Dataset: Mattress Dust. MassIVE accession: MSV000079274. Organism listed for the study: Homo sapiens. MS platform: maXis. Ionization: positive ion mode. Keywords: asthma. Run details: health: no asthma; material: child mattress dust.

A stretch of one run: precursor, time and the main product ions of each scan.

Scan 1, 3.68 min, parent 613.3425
mz,intensity
303.0477,3
613.3412,100

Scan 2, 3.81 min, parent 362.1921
mz,intensity
177.1237,14
188.9199,25
362.1907,100

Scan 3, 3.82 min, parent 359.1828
mz,intensity
145.0178,42
159.0639,39
189.0414,58
202.1083,28
205.0883,26
216.1254,80
218.0972,60
233.0624,26
321.1274,27
337.1699,31
359.1829,100

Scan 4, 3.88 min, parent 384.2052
mz,intensity
205.1304,15
360.1870,7
382.1978,7
384.2041,100

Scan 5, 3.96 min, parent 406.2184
mz,intensity
404.2061,8
406.2151,100

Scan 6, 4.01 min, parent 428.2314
mz,intensity
425.2231,6
428.2298,100

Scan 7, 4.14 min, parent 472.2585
mz,intensity
144.0774,4
166.0889,7
233.0662,6
469.7478,6
470.2560,4
472.2569,100

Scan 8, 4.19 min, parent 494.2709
mz,intensity
177.1119,4
491.2504,3
491.7678,6
494.2678,100

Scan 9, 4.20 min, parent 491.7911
mz,intensity
133.0861,100
177.1113,91
469.2482,93

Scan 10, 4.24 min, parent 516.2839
mz,intensity
133.0853,5
144.0772,4
513.2672,4
516.2850,100

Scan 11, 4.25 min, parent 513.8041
mz,intensity
133.0851,100

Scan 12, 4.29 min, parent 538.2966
mz,intensity
144.0754,4
177.1089,3
535.2930,4
536.2803,3
538.2967,100

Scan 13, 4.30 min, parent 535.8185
mz,intensity
144.0745,56
166.0899,100
177.1115,88

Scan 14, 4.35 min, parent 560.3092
mz,intensity
557.8046,7
558.3085,5
560.3085,100

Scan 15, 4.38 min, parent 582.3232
mz,intensity
144.0763,6
177.1103,4
579.8207,5
582.3208,100

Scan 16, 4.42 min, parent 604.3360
mz,intensity
133.0856,9
144.0751,5
601.3312,5
602.3397,5
604.3364,100

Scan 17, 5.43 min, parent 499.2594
mz,intensity
195.0652,5
251.0972,16
269.1056,77
270.1051,20
287.1150,100
288.1205,12
305.1262,86
306.1303,11
323.1411,6
499.2570,21

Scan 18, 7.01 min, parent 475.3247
mz,intensity
351.1294,4
369.1411,5
387.1402,7
405.1579,12
423.1728,6
475.3230,100

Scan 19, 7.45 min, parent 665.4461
mz,intensity
665.4464,100

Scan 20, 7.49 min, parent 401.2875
mz,intensity
296.2950,100
297.2984,28
298.3012,4
399.1807,3
401.2882,36

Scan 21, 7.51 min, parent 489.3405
mz,intensity
366.1428,2
383.1566,5
401.1670,4
402.1708,2
411.1725,2
419.1744,10
437.1866,3
489.3391,100

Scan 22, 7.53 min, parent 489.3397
mz,intensity
365.1422,13
383.1530,19
384.1577,8
401.1650,29
402.1698,8
403.1727,5
419.1724,31
420.1779,6
421.1815,7
437.1895,13
438.1710,6
487.2154,9
489.3366,100

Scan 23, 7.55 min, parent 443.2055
mz,intensity
142.9370,23
175.0534,4
313.2071,6
363.2483,12
370.1860,4
401.1662,12
419.1789,7
437.1892,7
443.2039,100

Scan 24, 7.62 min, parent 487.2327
mz,intensity
142.9383,9
365.1407,31
367.2780,11
383.1548,47
384.1558,8
401.1659,39
402.1614,6
403.1644,6
407.2688,6
419.1751,58
420.1812,13
437.1864,28
438.1900,12
487.2296,100

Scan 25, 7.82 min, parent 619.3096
mz,intensity
206.0544,2
308.0446,2
499.3546,6
500.3561,2
617.3724,2
619.3094,100

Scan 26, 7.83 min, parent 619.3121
mz,intensity
499.3594,9
500.3642,2
577.1328,1
596.1111,2
596.6075,1
617.3619,1
619.3088,100

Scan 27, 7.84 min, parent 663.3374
mz,intensity
543.3896,5
544.3923,2
583.3755,2
661.0883,2
661.4081,3
663.3347,100

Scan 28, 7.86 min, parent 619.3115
mz,intensity
499.3617,8
500.3632,4
617.3776,5
617.4243,5
619.3063,100

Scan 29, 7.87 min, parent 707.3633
mz,intensity
587.4047,4
607.4230,5
705.4178,16
707.3588,100

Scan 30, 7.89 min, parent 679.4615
mz,intensity
678.3779,4
679.4586,100

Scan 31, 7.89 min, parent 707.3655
mz,intensity
705.4186,5
707.3623,100

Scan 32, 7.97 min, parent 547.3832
mz,intensity
547.3799,100

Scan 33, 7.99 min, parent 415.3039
mz,intensity
132.1001,4
283.2606,10
309.2786,7
354.3335,4
413.1916,4
415.3038,100

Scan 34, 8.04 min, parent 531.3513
mz,intensity
529.3181,11
529.8138,8
531.3483,100

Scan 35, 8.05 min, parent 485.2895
mz,intensity
133.0857,19
227.2007,42
485.2921,100

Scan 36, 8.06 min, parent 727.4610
mz,intensity
727.4586,100

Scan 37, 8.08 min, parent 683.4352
mz,intensity
214.1127,2
683.4336,100

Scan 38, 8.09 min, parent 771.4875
mz,intensity
771.4830,100

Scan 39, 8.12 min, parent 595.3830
mz,intensity
509.2666,2
595.3812,100

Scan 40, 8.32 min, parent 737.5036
mz,intensity
737.4991,100

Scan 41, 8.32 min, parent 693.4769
mz,intensity
693.4735,100

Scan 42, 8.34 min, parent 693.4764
mz,intensity
693.4728,100

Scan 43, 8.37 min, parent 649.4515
mz,intensity
649.2236,1
649.4494,100

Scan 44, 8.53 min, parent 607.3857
mz,intensity
605.4237,28
607.3839,100

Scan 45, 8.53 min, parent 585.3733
mz,intensity
133.0853,3
188.1005,4
221.1385,3
283.2635,3
289.1566,3
582.3513,3
582.8685,3
583.8713,3
585.3726,100

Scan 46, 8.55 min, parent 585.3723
mz,intensity
133.0858,4
333.1862,4
421.2405,4
582.8638,3
585.3718,100

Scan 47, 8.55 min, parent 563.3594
mz,intensity
133.0839,3
144.0744,3
177.1116,5
333.1843,3
427.2119,5
560.8619,3
561.3973,11
563.3575,100

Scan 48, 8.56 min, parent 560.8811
mz,intensity
133.0864,100
144.0761,77
166.0889,70
177.1094,64
188.0984,50
333.1845,62
377.2170,57
427.2020,45

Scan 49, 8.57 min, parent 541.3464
mz,intensity
133.0854,4
144.0752,4
166.0855,2
177.1095,3
283.2626,3
340.3194,4
538.8378,3
539.3510,2
541.3455,100

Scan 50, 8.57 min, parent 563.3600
mz,intensity
333.1828,4
427.2085,5
560.8486,4
561.3956,12
563.3561,100

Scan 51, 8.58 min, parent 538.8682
mz,intensity
133.0846,93
134.0934,29
144.0768,38
166.0869,36
177.1107,56
188.0983,30
283.2622,33
289.1610,30
333.1870,100
334.1840,29
340.3199,76
377.2122,53

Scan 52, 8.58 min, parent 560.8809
mz,intensity
133.0859,70
144.0738,80
166.0892,77
177.1122,45
188.1024,52
289.1695,53
375.1999,51
427.2062,100

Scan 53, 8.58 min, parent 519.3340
mz,intensity
133.0842,3
144.0768,5
162.9905,2
166.0884,3
177.1094,3
221.1331,2
333.1828,3
359.2096,2
377.2075,3
481.2649,3
516.3209,3
516.8202,4
517.3704,9
519.3307,100

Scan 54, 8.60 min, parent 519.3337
mz,intensity
144.0770,3
166.0877,3
177.1077,2
289.1662,1
333.1875,2
359.2041,2
377.2175,2
421.2436,1
439.2069,2
516.3220,3
516.8234,3
517.3265,2
517.3735,7
519.3317,100

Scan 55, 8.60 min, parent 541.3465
mz,intensity
123.1159,3
144.0739,5
215.1259,26
283.2614,34
284.2625,5
333.1913,3
340.3142,8
538.3270,4
541.3448,100

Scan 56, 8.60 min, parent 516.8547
mz,intensity
133.0867,36
144.0766,23
166.0865,15
177.1116,33
187.1313,62
188.1357,15
233.0668,15
283.2619,100
284.2659,32
289.1620,12
333.1826,16
377.2130,15
514.4457,26

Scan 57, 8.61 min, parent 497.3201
mz,intensity
133.0850,3
144.0747,5
166.0880,4
177.1123,6
289.1587,3
333.1871,6
479.2491,2
481.2559,3
494.3101,5
494.8094,4
495.3233,4
497.3165,100

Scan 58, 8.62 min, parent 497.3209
mz,intensity
133.0843,3
144.0774,2
177.1110,2
221.1303,1
289.1592,1
331.1698,1
333.1886,2
377.2143,3
399.2722,1
419.2241,2
481.2661,1
494.3157,3
494.8083,3
497.3201,100

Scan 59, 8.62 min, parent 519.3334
mz,intensity
133.0866,4
144.0764,4
177.1115,5
333.1840,3
516.3207,3
516.8230,3
517.3697,3
519.3323,100

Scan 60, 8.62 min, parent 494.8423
mz,intensity
133.0847,100
144.0744,73
177.1090,58
221.1336,27
233.0675,26
234.0738,36
289.1600,57
290.1730,25
333.1881,77
377.2169,48
421.2353,26
427.2060,40
443.2969,28
481.2670,39
